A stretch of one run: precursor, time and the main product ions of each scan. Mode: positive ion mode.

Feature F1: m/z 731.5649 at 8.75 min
| m/z | rel. int. |
|---|---|
| 117.0915 | 47 |
| 169.0606 | 25 |
| 171.1393 | 33 |
| 173.0950 | 36 |
| 185.1562 | 30 |
| 189.1107 | 33 |
| 215.0847 | 30 |
| 216.0982 | 27 |
| 229.1575 | 24 |
| 277.2252 | 26 |
| 283.2649 | 27 |
| 385.1783 | 24 |
| 541.4180 | 38 |
| 551.6815 | 28 |
| 727.4528 | 38 |
| 728.4601 | 73 |
| 728.5396 | 59 |
| 729.0027 | 37 |
| 729.4941 | 99 |
| 729.5527 | 230 |
| 729.9521 | 64 |
| 731.5636 | 999 |

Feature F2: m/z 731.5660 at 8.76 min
| m/z | rel. int. |
|---|---|
| 95.0504 | 26 |
| 133.0507 | 28 |
| 139.1222 | 22 |
| 205.0157 | 22 |
| 227.2012 | 28 |
| 269.1985 | 22 |
| 281.1929 | 25 |
| 283.2567 | 37 |
| 295.1543 | 26 |
| 303.1746 | 32 |
| 312.3037 | 25 |
| 337.1121 | 22 |
| 405.3802 | 25 |
| 407.3536 | 23 |
| 447.2684 | 30 |
| 612.9164 | 26 |
| 727.5274 | 44 |
| 728.5345 | 98 |
| 729.4291 | 23 |
| 729.5533 | 266 |
| 729.9885 | 30 |
| 731.5640 | 999 |

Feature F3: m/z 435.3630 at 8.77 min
| m/z | rel. int. |
|---|---|
| 98.9836 | 999 |
| 100.9858 | 46 |
| 111.1155 | 42 |
| 116.9981 | 60 |
| 137.0078 | 60 |
| 142.0522 | 69 |
| 166.1098 | 51 |
| 179.0023 | 83 |
| 180.9782 | 78 |
| 198.0642 | 65 |
| 211.0988 | 46 |
| 220.9562 | 46 |
| 228.9987 | 55 |
| 236.0250 | 67 |
| 265.0769 | 62 |
| 294.2075 | 60 |
| 307.1526 | 60 |
| 309.1218 | 48 |
| 352.2093 | 58 |
| 415.2362 | 55 |
| 433.2715 | 108 |
| 433.3408 | 51 |

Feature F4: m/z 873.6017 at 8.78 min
| m/z | rel. int. |
|---|---|
| 89.0562 | 30 |
| 149.1342 | 31 |
| 204.1827 | 31 |
| 262.1981 | 30 |
| 309.2841 | 50 |
| 323.2583 | 40 |
| 447.8259 | 33 |
| 487.3179 | 29 |
| 682.4254 | 33 |
| 768.4305 | 30 |
| 790.4929 | 37 |
| 869.5767 | 169 |
| 870.0743 | 293 |
| 870.2780 | 38 |
| 870.5659 | 242 |
| 871.0792 | 76 |
| 871.2084 | 33 |
| 871.4277 | 32 |
| 871.6047 | 399 |
| 872.0338 | 54 |
| 872.0723 | 100 |
| 873.6072 | 999 |

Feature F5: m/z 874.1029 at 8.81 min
| m/z | rel. int. |
|---|---|
| 262.7047 | 28 |
| 309.2775 | 34 |
| 311.2923 | 42 |
| 628.3062 | 28 |
| 790.5299 | 61 |
| 791.5286 | 33 |
| 869.5707 | 81 |
| 869.6293 | 61 |
| 870.0722 | 290 |
| 870.5731 | 148 |
| 870.6373 | 65 |
| 870.9471 | 27 |
| 871.0585 | 80 |
| 871.1161 | 110 |
| 871.6132 | 422 |
| 871.7262 | 35 |
| 872.0539 | 64 |
| 872.0793 | 68 |
| 872.1289 | 93 |
| 872.2118 | 43 |
| 872.6003 | 370 |
| 874.1071 | 999 |

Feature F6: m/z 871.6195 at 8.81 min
| m/z | rel. int. |
|---|---|
| 169.1286 | 80 |
| 253.1244 | 78 |
| 273.1772 | 78 |
| 283.2567 | 99 |
| 302.7248 | 70 |
| 307.2628 | 171 |
| 309.2823 | 89 |
| 311.2945 | 84 |
| 557.4124 | 76 |
| 705.4568 | 74 |
| 758.4515 | 78 |
| 812.9796 | 68 |
| 817.0488 | 68 |
| 867.5777 | 260 |
| 868.0330 | 129 |
| 868.5839 | 338 |
| 868.9781 | 91 |
| 869.0517 | 306 |
| 869.0969 | 148 |
| 869.5744 | 914 |
| 870.0704 | 999 |
| 871.6163 | 650 |

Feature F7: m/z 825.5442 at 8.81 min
| m/z | rel. int. |
|---|---|
| 101.0590 | 87 |
| 117.0858 | 77 |
| 176.1486 | 83 |
| 207.1315 | 98 |
| 255.2108 | 83 |
| 263.2339 | 110 |
| 297.2883 | 75 |
| 307.2650 | 120 |
| 309.2786 | 216 |
| 490.9715 | 75 |
| 541.3558 | 79 |
| 757.3948 | 87 |
| 807.0571 | 83 |
| 821.5271 | 116 |
| 822.0030 | 145 |
| 822.0624 | 110 |
| 822.5658 | 353 |
| 823.0692 | 156 |
| 823.5443 | 409 |
| 823.6271 | 131 |
| 824.0051 | 123 |
| 825.5401 | 999 |

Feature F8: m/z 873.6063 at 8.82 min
| m/z | rel. int. |
|---|---|
| 117.0907 | 43 |
| 175.1322 | 35 |
| 244.1646 | 25 |
| 309.2812 | 51 |
| 310.2830 | 27 |
| 318.0631 | 20 |
| 323.2533 | 23 |
| 339.2093 | 27 |
| 471.2515 | 20 |
| 702.4686 | 26 |
| 789.0240 | 20 |
| 790.5328 | 47 |
| 831.4722 | 22 |
| 869.5715 | 210 |
| 870.0696 | 259 |
| 870.5052 | 20 |
| 870.5844 | 137 |
| 871.0777 | 135 |
| 871.1240 | 114 |
| 871.6168 | 220 |
| 872.0326 | 38 |
| 873.6021 | 999 |

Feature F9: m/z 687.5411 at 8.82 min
| m/z | rel. int. |
|---|---|
| 89.0678 | 31 |
| 108.0851 | 29 |
| 117.0899 | 34 |
| 134.0836 | 28 |
| 173.1053 | 29 |
| 191.1036 | 40 |
| 255.2028 | 54 |
| 293.2128 | 37 |
| 311.1577 | 29 |
| 325.3003 | 28 |
| 393.3487 | 28 |
| 501.3936 | 32 |
| 591.4046 | 34 |
| 612.4161 | 50 |
| 630.4632 | 29 |
| 684.0967 | 32 |
| 684.9904 | 31 |
| 685.3955 | 35 |
| 685.4420 | 110 |
| 685.5228 | 347 |
| 685.9695 | 38 |
| 687.5377 | 999 |

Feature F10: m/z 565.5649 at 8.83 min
| m/z | rel. int. |
|---|---|
| 87.0415 | 118 |
| 108.0854 | 122 |
| 117.0897 | 86 |
| 175.1324 | 86 |
| 246.1819 | 62 |
| 267.2223 | 62 |
| 281.2950 | 313 |
| 282.2799 | 658 |
| 283.2823 | 189 |
| 299.3114 | 135 |
| 309.3318 | 148 |
| 310.3108 | 999 |
| 311.3136 | 296 |
| 327.3376 | 86 |
| 329.3515 | 62 |
| 410.3600 | 96 |
| 415.2664 | 66 |
| 558.7902 | 62 |
| 562.4012 | 116 |
| 562.4455 | 75 |
| 563.4216 | 279 |
| 565.5689 | 654 |

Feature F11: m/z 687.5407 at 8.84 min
| m/z | rel. int. |
|---|---|
| 137.1301 | 29 |
| 166.1254 | 21 |
| 193.1431 | 25 |
| 213.1483 | 21 |
| 223.1823 | 20 |
| 309.2809 | 24 |
| 325.1773 | 22 |
| 325.2732 | 19 |
| 379.2432 | 25 |
| 440.0195 | 21 |
| 487.7953 | 19 |
| 505.3591 | 27 |
| 610.8313 | 20 |
| 682.7488 | 20 |
| 684.4211 | 24 |
| 684.4745 | 33 |
| 684.5416 | 19 |
| 684.9529 | 36 |
| 685.3644 | 48 |
| 685.4631 | 79 |
| 685.5231 | 375 |
| 687.5395 | 999 |

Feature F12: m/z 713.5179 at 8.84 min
| m/z | rel. int. |
|---|---|
| 81.0313 | 47 |
| 133.0797 | 53 |
| 157.1042 | 44 |
| 181.1497 | 67 |
| 283.1362 | 45 |
| 295.2454 | 51 |
| 309.2824 | 109 |
| 310.2736 | 44 |
| 311.2943 | 51 |
| 474.1671 | 56 |
| 513.3236 | 47 |
| 569.4025 | 44 |
| 679.7047 | 57 |
| 709.5504 | 48 |
| 709.9551 | 52 |
| 710.4717 | 71 |
| 710.7791 | 47 |
| 710.9604 | 61 |
| 711.4749 | 152 |
| 711.5288 | 107 |
| 711.9600 | 85 |
| 713.5211 | 999 |

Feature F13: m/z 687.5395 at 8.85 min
| m/z | rel. int. |
|---|---|
| 99.0801 | 15 |
| 109.0855 | 15 |
| 169.1525 | 16 |
| 177.1091 | 20 |
| 184.0512 | 15 |
| 224.1714 | 19 |
| 309.2837 | 43 |
| 401.2321 | 20 |
| 447.4442 | 16 |
| 558.4116 | 24 |
| 583.3971 | 20 |
| 643.4415 | 16 |
| 647.4517 | 19 |
| 670.5955 | 17 |
| 680.4518 | 17 |
| 684.4809 | 21 |
| 684.5515 | 18 |
| 684.9781 | 48 |
| 685.3405 | 20 |
| 685.4178 | 27 |
| 685.5167 | 249 |
| 687.5370 | 999 |

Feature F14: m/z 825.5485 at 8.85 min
| m/z | rel. int. |
|---|---|
| 101.0605 | 109 |
| 207.1308 | 101 |
| 227.1831 | 85 |
| 236.1471 | 91 |
| 309.2743 | 206 |
| 310.2894 | 87 |
| 323.2622 | 121 |
| 368.3541 | 73 |
| 417.3420 | 75 |
| 746.4929 | 111 |
| 763.4709 | 71 |
| 821.5458 | 214 |
| 822.0379 | 222 |
| 822.4646 | 75 |
| 822.5162 | 339 |
| 822.5764 | 228 |
| 822.9912 | 71 |
| 823.0518 | 236 |
| 823.5381 | 236 |
| 823.6131 | 172 |
| 824.0294 | 228 |
| 825.5424 | 999 |

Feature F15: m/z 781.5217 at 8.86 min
| m/z | rel. int. |
|---|---|
| 95.0868 | 72 |
| 133.0838 | 72 |
| 135.1186 | 59 |
| 225.0586 | 62 |
| 307.2657 | 152 |
| 309.2780 | 135 |
| 310.2789 | 64 |
| 423.7786 | 58 |
| 726.4806 | 55 |
| 777.4744 | 65 |
| 777.5162 | 62 |
| 777.6132 | 62 |
| 777.9901 | 92 |
| 778.1577 | 58 |
| 778.5253 | 104 |
| 778.5805 | 113 |
| 779.0252 | 176 |
| 779.5270 | 168 |
| 779.5645 | 147 |
| 779.6174 | 56 |
| 780.0115 | 181 |
| 781.5148 | 999 |

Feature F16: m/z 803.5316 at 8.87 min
| m/z | rel. int. |
|---|---|
| 121.1013 | 37 |
| 195.0605 | 37 |
| 283.2571 | 58 |
| 307.2642 | 81 |
| 309.0654 | 37 |
| 309.2786 | 184 |
| 310.2793 | 40 |
| 323.2583 | 83 |
| 387.2018 | 46 |
| 455.3872 | 37 |
| 507.4044 | 37 |
| 737.4819 | 46 |
| 799.5545 | 130 |
| 800.0470 | 123 |
| 800.5237 | 145 |
| 800.5806 | 80 |
| 801.0453 | 69 |
| 801.1221 | 41 |
| 801.4328 | 80 |
| 801.5535 | 195 |
| 801.9189 | 44 |
| 803.5336 | 999 |

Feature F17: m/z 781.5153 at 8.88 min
| m/z | rel. int. |
|---|---|
| 89.0586 | 59 |
| 91.0537 | 35 |
| 97.1038 | 39 |
| 133.0816 | 53 |
| 160.0583 | 36 |
| 161.1286 | 37 |
| 177.1095 | 35 |
| 237.1513 | 43 |
| 307.2625 | 77 |
| 308.2641 | 59 |
| 309.2787 | 236 |
| 311.1771 | 39 |
| 311.2878 | 41 |
| 353.2451 | 51 |
| 501.2877 | 45 |
| 777.5196 | 68 |
| 777.6010 | 50 |
| 777.9968 | 77 |
| 778.5155 | 128 |
| 779.0114 | 48 |
| 779.5430 | 157 |
| 781.5192 | 999 |

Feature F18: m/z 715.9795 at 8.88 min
| m/z | rel. int. |
|---|---|
| 171.0427 | 66 |
| 173.1112 | 62 |
| 193.1201 | 82 |
| 195.1553 | 64 |
| 267.1635 | 54 |
| 283.2622 | 95 |
| 285.1459 | 60 |
| 307.2600 | 87 |
| 307.2832 | 58 |
| 309.2772 | 86 |
| 309.3096 | 93 |
| 319.1412 | 76 |
| 457.2503 | 66 |
| 601.9629 | 62 |
| 695.9661 | 56 |
| 712.5192 | 66 |
| 712.5545 | 86 |
| 713.5200 | 999 |
| 713.9593 | 171 |
| 713.9993 | 103 |
| 714.4642 | 383 |
| 715.9777 | 371 |

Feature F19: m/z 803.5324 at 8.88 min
| m/z | rel. int. |
|---|---|
| 133.0810 | 51 |
| 199.1289 | 48 |
| 305.2425 | 39 |
| 307.2646 | 91 |
| 308.2762 | 56 |
| 309.2814 | 218 |
| 323.2526 | 45 |
| 328.2944 | 40 |
| 631.3357 | 54 |
| 709.4734 | 38 |
| 728.8660 | 38 |
| 784.0351 | 43 |
| 799.5347 | 95 |
| 799.5931 | 45 |
| 800.0193 | 85 |
| 800.4138 | 40 |
| 800.5308 | 125 |
| 801.0145 | 73 |
| 801.0562 | 88 |
| 801.5604 | 373 |
| 802.0255 | 131 |
| 803.5264 | 999 |

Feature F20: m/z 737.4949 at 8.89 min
| m/z | rel. int. |
|---|---|
| 121.0771 | 53 |
| 250.2602 | 45 |
| 252.2412 | 34 |
| 262.2513 | 122 |
| 293.2236 | 39 |
| 307.2603 | 55 |
| 309.2784 | 152 |
| 310.2765 | 40 |
| 345.2099 | 35 |
| 383.4223 | 50 |
| 412.3756 | 38 |
| 544.5053 | 51 |
| 562.5319 | 35 |
| 717.4978 | 39 |
| 734.5164 | 38 |
| 734.9659 | 55 |
| 735.4102 | 63 |
| 735.4775 | 151 |
| 735.5280 | 109 |
| 735.5941 | 46 |
| 735.9909 | 63 |
| 737.4960 | 999 |

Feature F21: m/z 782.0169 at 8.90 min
| m/z | rel. int. |
|---|---|
| 117.0892 | 52 |
| 123.0423 | 42 |
| 187.1349 | 45 |
| 234.7874 | 45 |
| 249.1419 | 42 |
| 287.9566 | 49 |
| 309.2761 | 250 |
| 310.2872 | 54 |
| 311.2892 | 75 |
| 324.2637 | 44 |
| 561.3649 | 43 |
| 587.4323 | 42 |
| 621.5567 | 42 |
| 709.4575 | 42 |
| 731.4551 | 42 |
| 759.4968 | 47 |
| 762.0159 | 106 |
| 778.5300 | 168 |
| 779.5157 | 211 |
| 779.5870 | 162 |
| 780.0321 | 97 |
| 782.0199 | 999 |

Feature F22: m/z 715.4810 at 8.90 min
| m/z | rel. int. |
|---|---|
| 89.0590 | 58 |
| 101.0568 | 58 |
| 117.0880 | 114 |
| 133.0847 | 49 |
| 177.1112 | 89 |
| 220.1437 | 51 |
| 233.1795 | 63 |
| 307.2680 | 163 |
| 309.2760 | 227 |
| 321.9562 | 72 |
| 548.4669 | 53 |
| 567.3784 | 56 |
| 631.2227 | 51 |
| 677.4841 | 53 |
| 711.5095 | 94 |
| 711.7567 | 60 |
| 712.4835 | 194 |
| 713.4274 | 123 |
| 713.5146 | 470 |
| 713.8630 | 51 |
| 713.9634 | 116 |
| 715.4785 | 999 |

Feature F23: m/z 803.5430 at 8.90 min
| m/z | rel. int. |
|---|---|
| 96.0927 | 185 |
| 181.1199 | 165 |
| 309.2817 | 381 |
| 310.2787 | 365 |
| 716.4869 | 273 |
| 727.5031 | 211 |
| 729.8583 | 170 |
| 747.9797 | 180 |
| 794.5184 | 216 |
| 795.3772 | 175 |
| 795.8989 | 185 |
| 799.4944 | 273 |
| 799.5889 | 422 |
| 800.0237 | 180 |
| 800.0620 | 232 |
| 800.5336 | 216 |
| 800.5947 | 257 |
| 801.0128 | 175 |
| 801.0572 | 324 |
| 801.5494 | 999 |
| 801.7038 | 190 |
| 802.0154 | 340 |

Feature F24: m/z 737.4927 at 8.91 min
| m/z | rel. int. |
|---|---|
| 117.0935 | 42 |
| 121.1021 | 70 |
| 232.1499 | 43 |
| 245.2310 | 85 |
| 307.2626 | 168 |
| 309.2767 | 172 |
| 312.3028 | 45 |
| 370.2907 | 44 |
| 494.6874 | 43 |
| 717.9899 | 45 |
| 724.5742 | 55 |
| 733.5484 | 80 |
| 733.9879 | 55 |
| 734.4738 | 55 |
| 734.5194 | 60 |
| 734.9866 | 75 |
| 735.0507 | 47 |
| 735.5039 | 210 |
| 735.5544 | 131 |
| 735.9606 | 69 |
| 735.9916 | 97 |
| 737.4909 | 999 |

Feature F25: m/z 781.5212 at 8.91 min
| m/z | rel. int. |
|---|---|
| 87.0445 | 44 |
| 147.0808 | 37 |
| 261.2246 | 30 |
| 267.1576 | 30 |
| 307.2622 | 66 |
| 309.2762 | 174 |
| 309.3087 | 41 |
| 310.2866 | 30 |
| 323.2626 | 73 |
| 424.3025 | 36 |
| 466.8020 | 43 |
| 699.1699 | 34 |
| 724.4896 | 34 |
| 777.5217 | 140 |
| 777.5830 | 66 |
| 778.0164 | 78 |
| 778.4940 | 70 |
| 778.5455 | 93 |
| 779.0087 | 89 |
| 779.4876 | 87 |
| 779.5573 | 156 |
| 781.5148 | 999 |

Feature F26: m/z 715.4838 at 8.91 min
| m/z | rel. int. |
|---|---|
| 95.0845 | 61 |
| 279.2414 | 54 |
| 285.2878 | 54 |
| 309.2797 | 192 |
| 483.3706 | 49 |
| 487.3381 | 46 |
| 570.9731 | 79 |
| 619.4863 | 51 |
| 633.3877 | 58 |
| 698.7838 | 55 |
| 711.4705 | 49 |
| 711.5269 | 79 |
| 711.9893 | 67 |
| 712.1365 | 61 |
| 712.4929 | 77 |
| 712.9869 | 54 |
| 713.1187 | 73 |
| 713.3615 | 58 |
| 713.4546 | 207 |
| 713.4991 | 168 |
| 713.9651 | 202 |
| 715.4797 | 999 |

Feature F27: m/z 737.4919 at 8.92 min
| m/z | rel. int. |
|---|---|
| 117.0922 | 38 |
| 262.2563 | 51 |
| 307.2628 | 60 |
| 309.2784 | 150 |
| 342.1553 | 32 |
| 583.3984 | 35 |
| 657.4319 | 42 |
| 693.9610 | 40 |
| 717.5121 | 43 |
| 717.9822 | 32 |
| 724.5667 | 47 |
| 733.4696 | 67 |
| 733.5551 | 44 |
| 733.9698 | 46 |
| 734.0168 | 40 |
| 734.1281 | 40 |
| 734.4840 | 106 |
| 734.9614 | 60 |
| 735.0202 | 56 |
| 735.4717 | 195 |
| 735.5285 | 178 |
| 737.4938 | 999 |

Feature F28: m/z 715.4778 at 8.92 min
| m/z | rel. int. |
|---|---|
| 117.0950 | 65 |
| 149.1341 | 87 |
| 183.0698 | 69 |
| 203.1749 | 87 |
| 245.1420 | 61 |
| 263.2423 | 61 |
| 283.2335 | 61 |
| 307.2634 | 118 |
| 308.2664 | 146 |
| 309.2793 | 244 |
| 310.2884 | 100 |
| 407.2557 | 79 |
| 455.2950 | 69 |
| 656.7290 | 69 |
| 711.4642 | 79 |
| 711.9707 | 63 |
| 712.4868 | 144 |
| 712.9971 | 81 |
| 713.4464 | 136 |
| 713.5308 | 284 |
| 713.9695 | 83 |
| 715.4826 | 999 |

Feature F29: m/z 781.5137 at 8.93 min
| m/z | rel. int. |
|---|---|
| 133.0826 | 73 |
| 182.1094 | 53 |
| 217.1046 | 67 |
| 291.2113 | 85 |
| 309.2787 | 218 |
| 311.2961 | 73 |
| 609.4401 | 68 |
| 761.5101 | 71 |
| 770.0406 | 61 |
| 770.5457 | 80 |
| 777.5298 | 201 |
| 777.9708 | 82 |
| 778.0186 | 121 |
| 778.5067 | 135 |
| 778.5994 | 53 |
| 778.9458 | 54 |
| 779.0169 | 67 |
| 779.4713 | 68 |
| 779.5182 | 120 |
| 779.5580 | 209 |
| 779.9997 | 162 |
| 781.5165 | 999 |

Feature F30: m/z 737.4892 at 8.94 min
| m/z | rel. int. |
|---|---|
| 119.0867 | 55 |
| 133.0779 | 56 |
| 262.2525 | 61 |
| 283.2585 | 39 |
| 307.2657 | 73 |
| 309.2796 | 181 |
| 310.2881 | 55 |
| 323.2646 | 50 |
| 407.3051 | 34 |
| 562.5228 | 50 |
| 701.4694 | 35 |
| 724.5904 | 40 |
| 729.1043 | 41 |
| 733.4883 | 36 |
| 733.5644 | 36 |
| 733.8113 | 41 |
| 734.0184 | 66 |
| 734.5192 | 79 |
| 734.9944 | 49 |
| 735.5056 | 209 |
| 735.9667 | 56 |
| 737.4896 | 999 |

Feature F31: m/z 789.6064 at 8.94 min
| m/z | rel. int. |
|---|---|
| 85.0876 | 31 |
| 97.0712 | 38 |
| 99.1164 | 24 |
| 162.1322 | 28 |
| 309.2819 | 49 |
| 348.7732 | 28 |
| 568.3536 | 25 |
| 570.1599 | 29 |
| 623.4546 | 28 |
| 755.8621 | 37 |
| 785.4667 | 65 |
| 785.5465 | 51 |
| 785.9999 | 32 |
| 786.1713 | 39 |
| 786.5102 | 70 |
| 786.6017 | 66 |
| 787.0444 | 57 |
| 787.4711 | 50 |
| 787.5923 | 219 |
| 787.7890 | 26 |
| 788.0137 | 102 |
| 789.6060 | 999 |

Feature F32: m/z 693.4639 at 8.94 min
| m/z | rel. int. |
|---|---|
| 123.1188 | 113 |
| 177.1133 | 92 |
| 261.1324 | 76 |
| 284.2618 | 95 |
| 307.2596 | 210 |
| 308.2762 | 79 |
| 309.2831 | 92 |
| 311.2861 | 113 |
| 315.1369 | 72 |
| 323.2625 | 72 |
| 324.2959 | 76 |
| 367.3567 | 95 |
| 385.2826 | 83 |
| 488.3664 | 81 |
| 518.6600 | 90 |
| 689.9106 | 118 |
| 689.9569 | 97 |
| 690.4886 | 106 |
| 691.4155 | 118 |
| 691.4896 | 421 |
| 691.9554 | 153 |
| 693.4688 | 999 |

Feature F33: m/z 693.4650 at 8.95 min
| m/z | rel. int. |
|---|---|
| 133.0838 | 100 |
| 146.0937 | 52 |
| 177.1098 | 48 |
| 228.8162 | 48 |
| 243.1044 | 44 |
| 247.2473 | 44 |
| 255.1812 | 45 |
| 263.2308 | 71 |
| 287.0619 | 46 |
| 307.2609 | 84 |
| 308.2746 | 71 |
| 309.2812 | 89 |
| 323.2600 | 71 |
| 324.2678 | 61 |
| 367.3562 | 62 |
| 674.4568 | 54 |
| 681.4031 | 49 |
| 689.9324 | 70 |
| 690.9540 | 71 |
| 691.4968 | 222 |
| 691.8531 | 48 |
| 693.4695 | 999 |

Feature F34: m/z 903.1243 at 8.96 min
| m/z | rel. int. |
|---|---|
| 101.1002 | 40 |
| 209.0785 | 36 |
| 283.2578 | 49 |
| 309.2774 | 126 |
| 310.2865 | 48 |
| 349.1949 | 36 |
| 433.9794 | 42 |
| 737.4922 | 36 |
| 747.5386 | 38 |
| 772.5424 | 39 |
| 825.0314 | 61 |
| 849.4676 | 38 |
| 898.6267 | 48 |
| 899.5563 | 63 |
| 899.6510 | 97 |
| 900.1433 | 82 |
| 900.5750 | 69 |
| 900.6234 | 83 |
| 900.6593 | 89 |
| 901.1002 | 83 |
| 901.6091 | 266 |
| 903.1249 | 999 |

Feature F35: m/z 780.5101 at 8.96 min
| m/z | rel. int. |
|---|---|
| 89.0568 | 158 |
| 215.1335 | 145 |
| 221.1511 | 125 |
| 247.2434 | 128 |
| 309.2785 | 220 |
| 313.2058 | 168 |
| 319.2210 | 161 |
| 323.2555 | 148 |
| 336.7219 | 118 |
| 485.2174 | 174 |
| 583.3758 | 118 |
| 724.4963 | 138 |
| 757.6901 | 138 |
| 761.5342 | 168 |
| 776.5640 | 131 |
| 777.4824 | 276 |
| 777.5299 | 490 |
| 777.5962 | 191 |
| 777.9540 | 118 |
| 778.0393 | 345 |
| 778.5532 | 483 |
| 780.5115 | 999 |

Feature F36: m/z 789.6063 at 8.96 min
| m/z | rel. int. |
|---|---|
| 89.0568 | 31 |
| 115.0757 | 43 |
| 175.1358 | 42 |
| 279.2297 | 49 |
| 283.2604 | 54 |
| 309.2778 | 55 |
| 526.3853 | 37 |
| 526.8558 | 31 |
| 621.4490 | 29 |
| 714.4529 | 42 |
| 758.9901 | 36 |
| 785.5013 | 40 |
| 785.5659 | 53 |
| 786.0106 | 130 |
| 786.5095 | 146 |
| 786.5696 | 77 |
| 787.0510 | 32 |
| 787.4114 | 29 |
| 787.5184 | 174 |
| 787.5882 | 225 |
| 788.0266 | 145 |
| 789.6076 | 999 |

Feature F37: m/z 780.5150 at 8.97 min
| m/z | rel. int. |
|---|---|
| 177.1144 | 104 |
| 186.1140 | 95 |
| 253.8457 | 111 |
| 309.2793 | 251 |
| 310.2843 | 124 |
| 414.2722 | 118 |
| 479.2633 | 124 |
| 621.4504 | 104 |
| 686.9323 | 98 |
| 692.4531 | 111 |
| 693.4756 | 101 |
| 706.3818 | 163 |
| 762.4536 | 111 |
| 772.7972 | 101 |
| 773.7091 | 101 |
| 776.5363 | 225 |
| 777.0017 | 225 |
| 777.1979 | 147 |
| 777.5173 | 539 |
| 778.5381 | 186 |
| 778.5930 | 232 |
| 780.5135 | 999 |

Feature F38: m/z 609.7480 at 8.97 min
| m/z | rel. int. |
|---|---|
| 85.0290 | 81 |
| 95.0829 | 125 |
| 99.0765 | 120 |
| 117.0894 | 122 |
| 121.0880 | 105 |
| 196.1752 | 132 |
| 243.2062 | 103 |
| 247.8253 | 81 |
| 260.2388 | 213 |
| 261.2405 | 81 |
| 411.3628 | 86 |
| 522.2531 | 81 |
| 528.8071 | 101 |
| 559.4777 | 79 |
| 588.5373 | 151 |
| 589.5496 | 163 |
| 590.5441 | 89 |
| 595.3710 | 86 |
| 606.5035 | 89 |
| 607.4116 | 120 |
| 607.5084 | 110 |
| 609.7441 | 999 |

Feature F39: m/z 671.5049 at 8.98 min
| m/z | rel. int. |
|---|---|
| 108.0835 | 47 |
| 113.0590 | 43 |
| 117.0927 | 40 |
| 191.1106 | 37 |
| 199.0888 | 35 |
| 216.1382 | 36 |
| 255.2050 | 36 |
| 282.2464 | 44 |
| 283.2632 | 37 |
| 307.2650 | 141 |
| 309.2780 | 61 |
| 361.2257 | 36 |
| 411.3610 | 87 |
| 613.3557 | 36 |
| 667.9615 | 43 |
| 668.4412 | 60 |
| 668.5013 | 61 |
| 668.9499 | 175 |
| 669.3462 | 41 |
| 669.4785 | 184 |
| 669.9666 | 76 |
| 671.5034 | 999 |

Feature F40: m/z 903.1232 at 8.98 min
| m/z | rel. int. |
|---|---|
| 184.0752 | 32 |
| 214.1319 | 30 |
| 309.2751 | 97 |
| 611.4174 | 31 |
| 733.4589 | 32 |
| 816.9343 | 29 |
| 818.0179 | 33 |
| 822.5732 | 51 |
| 824.7159 | 29 |
| 834.0126 | 30 |
| 886.0212 | 30 |
| 898.6722 | 30 |
| 899.0685 | 30 |
| 899.1459 | 71 |
| 899.6548 | 69 |
| 900.1682 | 46 |
| 900.5961 | 88 |
| 900.7012 | 56 |
| 901.0997 | 82 |
| 901.1443 | 43 |
| 901.6154 | 315 |
| 903.1255 | 999 |

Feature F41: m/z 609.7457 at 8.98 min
| m/z | rel. int. |
|---|---|
| 87.0499 | 78 |
| 88.0414 | 81 |
| 96.0786 | 81 |
| 124.0751 | 88 |
| 213.1102 | 128 |
| 302.1967 | 132 |
| 313.1984 | 103 |
| 348.2406 | 122 |
| 389.2482 | 119 |
| 397.9852 | 94 |
| 439.3537 | 110 |
| 441.1415 | 103 |
| 523.3904 | 97 |
| 563.3716 | 113 |
| 581.2202 | 88 |
| 588.5291 | 122 |
| 589.5358 | 154 |
| 606.3959 | 85 |
| 606.4363 | 106 |
| 607.3984 | 106 |
| 607.5331 | 122 |
| 609.7482 | 999 |

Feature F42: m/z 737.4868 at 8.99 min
| m/z | rel. int. |
|---|---|
| 233.1748 | 66 |
| 237.0795 | 41 |
| 276.1965 | 44 |
| 307.2662 | 75 |
| 308.2682 | 75 |
| 309.2822 | 110 |
| 323.2542 | 95 |
| 342.1898 | 57 |
| 484.3651 | 43 |
| 513.3485 | 51 |
| 551.3252 | 41 |
| 569.3160 | 55 |
| 718.5234 | 45 |
| 726.0162 | 56 |
| 733.9826 | 62 |
| 734.5148 | 62 |
| 734.7981 | 54 |
| 734.9818 | 59 |
| 735.4650 | 84 |
| 735.5361 | 88 |
| 735.8061 | 56 |
| 737.4914 | 999 |

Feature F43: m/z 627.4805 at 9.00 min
| m/z | rel. int. |
|---|---|
| 96.0857 | 44 |
| 131.0941 | 52 |
| 185.1403 | 41 |
| 227.9332 | 43 |
| 267.1690 | 47 |
| 317.1708 | 41 |
| 338.0989 | 41 |
| 353.2792 | 41 |
| 421.3750 | 41 |
| 505.3356 | 66 |
| 542.0020 | 43 |
| 564.3863 | 46 |
| 588.5132 | 58 |
| 624.0350 | 612 |
| 624.3993 | 63 |
| 624.4421 | 106 |
| 624.4721 | 95 |
| 624.9448 | 44 |
| 625.0305 | 101 |
| 625.3038 | 60 |
| 625.4532 | 165 |
| 627.4791 | 999 |

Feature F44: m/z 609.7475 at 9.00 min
| m/z | rel. int. |
|---|---|
| 93.0674 | 95 |
| 117.0904 | 126 |
| 121.0515 | 82 |
| 147.1136 | 95 |
| 169.1242 | 102 |
| 201.1627 | 92 |
| 233.1732 | 116 |
| 260.2314 | 235 |
| 275.2926 | 88 |
| 311.2434 | 85 |
| 365.1466 | 119 |
| 368.3643 | 146 |
| 412.7689 | 102 |
| 499.3780 | 112 |
| 588.5267 | 95 |
| 589.5399 | 177 |
| 606.3228 | 88 |
| 606.4938 | 105 |
| 607.4090 | 122 |
| 607.4848 | 85 |
| 607.9201 | 133 |
| 609.7486 | 999 |

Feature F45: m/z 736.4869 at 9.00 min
| m/z | rel. int. |
|---|---|
| 95.0826 | 75 |
| 96.0664 | 64 |
| 111.0777 | 55 |
| 278.9477 | 116 |
| 307.2633 | 123 |
| 309.2772 | 217 |
| 325.1100 | 68 |
| 339.3329 | 62 |
| 411.3595 | 68 |
| 413.3778 | 64 |
| 493.6602 | 62 |
| 623.3977 | 69 |
| 683.6517 | 61 |
| 693.4235 | 66 |
| 733.0016 | 98 |
| 733.4869 | 68 |
| 733.5432 | 96 |
| 733.9952 | 75 |
| 734.4849 | 93 |
| 734.5269 | 194 |
| 734.9764 | 87 |
| 736.4830 | 999 |

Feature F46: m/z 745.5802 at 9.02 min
| m/z | rel. int. |
|---|---|
| 163.1475 | 26 |
| 172.1089 | 29 |
| 193.1107 | 33 |
| 224.9904 | 32 |
| 233.1788 | 25 |
| 291.7241 | 29 |
| 297.1802 | 27 |
| 306.1948 | 29 |
| 309.2761 | 64 |
| 324.2567 | 34 |
| 401.1747 | 28 |
| 667.9206 | 32 |
| 742.1075 | 28 |
| 742.4706 | 54 |
| 742.5314 | 32 |
| 742.6036 | 56 |
| 742.9908 | 59 |
| 743.5045 | 96 |
| 743.5646 | 297 |
| 743.9844 | 63 |
| 744.0322 | 57 |
| 745.5839 | 999 |

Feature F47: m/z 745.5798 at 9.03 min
| m/z | rel. int. |
|---|---|
| 87.0419 | 16 |
| 119.0833 | 19 |
| 137.1077 | 18 |
| 247.0521 | 17 |
| 272.0995 | 17 |
| 301.3044 | 17 |
| 309.2764 | 22 |
| 310.1678 | 18 |
| 323.2637 | 22 |
| 365.7287 | 22 |
| 554.8773 | 17 |
| 561.3652 | 24 |
| 598.8707 | 19 |
| 667.4266 | 18 |
| 670.9457 | 17 |
| 692.3345 | 20 |
| 741.5865 | 17 |
| 742.4978 | 37 |
| 743.4268 | 26 |
| 743.4987 | 29 |
| 743.5660 | 189 |
| 745.5792 | 999 |

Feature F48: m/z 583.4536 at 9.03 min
| m/z | rel. int. |
|---|---|
| 89.0502 | 81 |
| 104.0745 | 63 |
| 121.1025 | 70 |
| 129.0933 | 72 |
| 166.1289 | 63 |
| 213.0090 | 67 |
| 244.1234 | 93 |
| 290.2281 | 65 |
| 353.1568 | 63 |
| 411.3546 | 88 |
| 415.2542 | 67 |
| 477.2590 | 70 |
| 543.2849 | 74 |
| 558.0061 | 86 |
| 579.6012 | 81 |
| 580.5501 | 105 |
| 580.5989 | 197 |
| 581.2914 | 137 |
| 581.4081 | 211 |
| 581.4454 | 170 |
| 581.6009 | 146 |
| 583.4557 | 999 |

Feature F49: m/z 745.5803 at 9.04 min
| m/z | rel. int. |
|---|---|
| 118.0879 | 18 |
| 175.1308 | 30 |
| 309.2406 | 18 |
| 309.2817 | 18 |
| 319.1651 | 17 |
| 423.2388 | 18 |
| 670.4507 | 17 |
| 693.4241 | 20 |
| 724.6514 | 21 |
| 741.2972 | 22 |
| 741.5388 | 19 |
| 742.0019 | 34 |
| 742.1573 | 31 |
| 742.4713 | 45 |
| 742.4962 | 46 |
| 742.9971 | 35 |
| 743.3615 | 20 |
| 743.4534 | 36 |
| 743.5627 | 297 |
| 743.9673 | 17 |
| 744.0133 | 54 |
| 745.5805 | 999 |

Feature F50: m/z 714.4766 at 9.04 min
| m/z | rel. int. |
|---|---|
| 133.0883 | 264 |
| 135.1141 | 236 |
| 194.1174 | 302 |
| 264.2470 | 245 |
| 309.2796 | 783 |
| 314.2114 | 283 |
| 323.2546 | 396 |
| 368.7315 | 255 |
| 409.2707 | 302 |
| 417.2086 | 396 |
| 431.2227 | 245 |
| 511.2928 | 368 |
| 517.8268 | 283 |
| 554.3697 | 245 |
| 627.8878 | 264 |
| 647.4482 | 320 |
| 711.4737 | 575 |
| 711.5499 | 839 |
| 711.9888 | 613 |
| 712.4831 | 999 |
| 712.5562 | 471 |
| 712.7825 | 396 |

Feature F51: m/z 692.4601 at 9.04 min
| m/z | rel. int. |
|---|---|
| 89.0590 | 143 |
| 108.0877 | 119 |
| 273.1141 | 119 |
| 279.2399 | 183 |
| 310.2842 | 143 |
| 323.2548 | 123 |
| 326.3013 | 119 |
| 438.2638 | 139 |
| 451.4134 | 151 |
| 503.3300 | 147 |
| 561.3640 | 163 |
| 620.6738 | 147 |
| 641.4276 | 195 |
| 672.5494 | 151 |
| 673.5526 | 151 |
| 675.4792 | 127 |
| 676.5200 | 119 |
| 679.4832 | 119 |
| 689.4672 | 219 |
| 690.4511 | 207 |
| 690.5070 | 279 |
| 692.4640 | 999 |

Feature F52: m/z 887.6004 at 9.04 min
| m/z | rel. int. |
|---|---|
| 99.0786 | 144 |
| 101.0967 | 137 |
| 175.1362 | 171 |
| 215.1414 | 153 |
| 307.2560 | 128 |
| 311.2958 | 168 |
| 487.3153 | 137 |
| 801.5405 | 217 |
| 803.5219 | 128 |
| 867.2495 | 134 |
| 883.5740 | 147 |
| 883.6422 | 214 |
| 884.5456 | 165 |
| 884.5807 | 241 |
| 884.6255 | 177 |
| 885.0741 | 134 |
| 885.5894 | 382 |
| 885.6366 | 336 |
| 885.7354 | 125 |
| 885.8881 | 162 |
| 886.0818 | 192 |
| 887.5995 | 999 |

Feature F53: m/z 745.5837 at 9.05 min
| m/z | rel. int. |
|---|---|
| 87.0460 | 13 |
| 115.0758 | 22 |
| 117.0875 | 17 |
| 253.8478 | 15 |
| 309.2800 | 31 |
| 395.3513 | 14 |
| 426.2243 | 16 |
| 429.7812 | 19 |
| 449.1430 | 18 |
| 552.0394 | 20 |
| 575.4951 | 27 |
| 623.9280 | 15 |
| 685.4644 | 20 |
| 727.5693 | 13 |
| 741.4961 | 22 |
| 741.9745 | 18 |
| 742.4946 | 47 |
| 742.6017 | 20 |
| 742.9996 | 21 |
| 743.5720 | 183 |
| 743.9958 | 31 |
| 745.5802 | 999 |

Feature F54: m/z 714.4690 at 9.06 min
| m/z | rel. int. |
|---|---|
| 87.0427 | 77 |
| 108.0808 | 77 |
| 130.0738 | 77 |
| 309.2774 | 122 |
| 310.2794 | 74 |
| 386.1419 | 74 |
| 438.3022 | 77 |
| 546.4123 | 74 |
| 602.1320 | 79 |
| 669.5349 | 120 |
| 671.5374 | 86 |
| 681.9800 | 69 |
| 686.3928 | 69 |
| 686.4628 | 72 |
| 711.4799 | 101 |
| 711.5471 | 125 |
| 711.6464 | 89 |
| 711.8026 | 96 |
| 711.9171 | 77 |
| 712.4368 | 93 |
| 712.4868 | 204 |
| 714.4719 | 999 |

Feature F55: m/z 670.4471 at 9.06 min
| m/z | rel. int. |
|---|---|
| 99.1193 | 156 |
| 195.1468 | 166 |
| 203.0533 | 136 |
| 271.1620 | 146 |
| 283.1537 | 161 |
| 309.2768 | 404 |
| 311.2988 | 190 |
| 356.2570 | 171 |
| 370.1180 | 239 |
| 389.2195 | 141 |
| 391.1969 | 141 |
| 411.3620 | 190 |
| 425.3848 | 195 |
| 535.4561 | 141 |
| 650.5844 | 141 |
| 656.5571 | 141 |
| 667.4669 | 244 |
| 667.7729 | 141 |
| 668.0858 | 219 |
| 668.4583 | 448 |
| 668.6112 | 161 |
| 670.4416 | 999 |

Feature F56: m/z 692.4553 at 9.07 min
| m/z | rel. int. |
|---|---|
| 119.0885 | 101 |
| 136.0545 | 128 |
| 181.1527 | 140 |
| 251.2455 | 104 |
| 261.8451 | 122 |
| 283.2631 | 174 |
| 325.2060 | 110 |
| 393.1677 | 110 |
| 405.9373 | 107 |
| 430.7726 | 101 |
| 652.0027 | 122 |
| 661.5108 | 104 |
| 662.9035 | 104 |
| 674.4858 | 128 |
| 689.3561 | 144 |
| 689.4510 | 238 |
| 689.4882 | 309 |
| 689.7751 | 180 |
| 689.9766 | 186 |
| 690.4691 | 205 |
| 690.5690 | 113 |
| 692.4557 | 999 |

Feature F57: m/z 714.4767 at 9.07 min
| m/z | rel. int. |
|---|---|
| 81.0662 | 106 |
| 121.1021 | 165 |
| 191.1087 | 89 |
| 196.1242 | 84 |
| 203.0992 | 87 |
| 221.1227 | 81 |
| 229.1049 | 127 |
| 233.2274 | 106 |
| 299.1812 | 89 |
| 309.2786 | 287 |
| 359.0337 | 84 |
| 441.2653 | 108 |
| 584.8284 | 111 |
| 590.4366 | 100 |
| 669.3242 | 103 |
| 669.5484 | 95 |
| 706.9674 | 95 |
| 711.4755 | 187 |
| 711.5701 | 135 |
| 712.4489 | 87 |
| 712.5443 | 184 |
| 714.4749 | 999 |

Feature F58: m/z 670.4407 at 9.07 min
| m/z | rel. int. |
|---|---|
| 99.0817 | 138 |
| 125.0951 | 207 |
| 174.1010 | 138 |
| 195.1481 | 133 |
| 244.0912 | 148 |
| 286.0514 | 148 |
| 309.2806 | 359 |
| 314.0892 | 153 |
| 324.2854 | 167 |
| 387.2534 | 177 |
| 401.2350 | 138 |
| 407.3684 | 182 |
| 565.3022 | 143 |
| 664.0231 | 167 |
| 665.4335 | 157 |
| 666.7493 | 256 |
| 667.4269 | 295 |
| 667.5101 | 192 |
| 667.9693 | 344 |
| 668.4604 | 384 |
| 668.5081 | 226 |
| 670.4420 | 999 |

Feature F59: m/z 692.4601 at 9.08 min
| m/z | rel. int. |
|---|---|
| 89.0586 | 113 |
| 100.0892 | 83 |
| 249.9091 | 90 |
| 307.2681 | 92 |
| 307.9550 | 74 |
| 311.2800 | 94 |
| 352.1811 | 67 |
| 408.3787 | 67 |
| 473.4117 | 74 |
| 495.3124 | 67 |
| 539.3309 | 67 |
| 554.3798 | 127 |
| 605.0604 | 64 |
| 657.4514 | 115 |
| 678.5936 | 78 |
| 689.4755 | 173 |
| 689.5789 | 78 |
| 689.9538 | 173 |
| 690.4819 | 157 |
| 690.5475 | 81 |
| 690.7629 | 78 |
| 692.4564 | 999 |

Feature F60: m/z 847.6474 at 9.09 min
| m/z | rel. int. |
|---|---|
| 186.1251 | 95 |
| 199.1310 | 95 |
| 199.1516 | 106 |
| 215.1327 | 100 |
| 284.2650 | 152 |
| 309.2821 | 184 |
| 311.2864 | 267 |
| 563.3589 | 100 |
| 751.5351 | 100 |
| 818.5388 | 106 |
| 822.4139 | 103 |
| 840.9700 | 126 |
| 843.5521 | 316 |
| 843.6888 | 109 |
| 844.0406 | 416 |
| 844.5518 | 859 |
| 844.6248 | 164 |
| 845.0461 | 276 |
| 845.5599 | 221 |
| 845.6388 | 643 |
| 846.0302 | 152 |
| 847.6494 | 999 |
